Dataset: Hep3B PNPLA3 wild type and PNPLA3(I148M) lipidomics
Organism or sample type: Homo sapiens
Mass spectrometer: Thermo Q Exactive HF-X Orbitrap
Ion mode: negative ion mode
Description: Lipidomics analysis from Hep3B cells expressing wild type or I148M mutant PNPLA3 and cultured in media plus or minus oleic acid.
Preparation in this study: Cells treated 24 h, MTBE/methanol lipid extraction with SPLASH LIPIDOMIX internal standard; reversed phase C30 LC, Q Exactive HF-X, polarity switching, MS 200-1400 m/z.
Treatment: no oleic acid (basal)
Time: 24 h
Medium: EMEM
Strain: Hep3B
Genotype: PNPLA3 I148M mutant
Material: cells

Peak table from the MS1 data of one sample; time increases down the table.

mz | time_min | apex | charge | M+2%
556.5016 | 19.30 | 1.6e5 | - | -
1387.9638 | 19.30 | 7.5e4 | 1 | -
1294.1256 | 19.30 | 5.6e4 | 1 | -
1435.9616 | 19.30 | 4.7e4 | - | -
1413.9804 | 19.32 | 1.9e5 | 1 | 45
862.6862 | 19.32 | 5.0e4 | 1 | -
1543.9703 | 19.33 | 4.3e4 | - | -
1478.0102 | 19.37 | 1.6e5 | 1 | -
715.6132 | 19.37 | 8.2e4 | - | -
1436.9655 | 19.37 | 4.5e4 | - | -
297.2434 | 19.37 | 3.9e4 | - | -
566.5601 | 19.39 | 9.8e4 | - | -
750.6994 | 19.39 | 7.3e4 | - | -
248.9765 | 19.39 | 4.4e4 | - | -
1439.9965 | 19.40 | 2.0e5 | 1 | 50
248.8913 | 19.40 | 6.5e4 | - | -
848.7720 | 19.42 | 6.8e4 | 1 | -
822.7562 | 19.43 | 5.7e4 | 1 | -
1013.8263 | 19.48 | 8.2e4 | 1 | -
1592.3763 | 19.49 | 7.2e4 | 1 | 51
1424.9654 | 19.51 | 1.2e5 | - | -
700.4874 | 19.51 | 4.3e4 | 2 | -
1375.9640 | 19.52 | 2.4e5 | 1 | 36
1349.9483 | 19.52 | 7.2e4 | 1 | 30
975.9078 | 19.52 | 3.9e4 | - | -
995.8765 | 19.54 | 2.2e5 | 1 | 22
1432.0084 | 19.54 | 4.0e4 | - | -
1517.9630 | 19.55 | 7.2e4 | - | -
1450.9816 | 19.57 | 2.1e5 | - | -
1475.9927 | 19.58 | 1.8e5 | 1 | -
945.7366 | 19.58 | 5.6e4 | - | -
1491.9511 | 19.58 | 4.3e4 | 1 | -
1585.9512 | 19.58 | 4.3e4 | - | -
1543.9798 | 19.60 | 5.5e4 | 1 | -
1518.9680 | 19.60 | 5.3e4 | - | -
1294.1253 | 19.60 | 4.7e4 | 1 | -
752.7169 | 19.60 | 3.9e4 | - | -
713.4948 | 19.61 | 7.8e4 | 2 | -
944.7331 | 19.66 | 8.7e4 | - | -
726.5031 | 19.66 | 6.6e4 | 2 | -
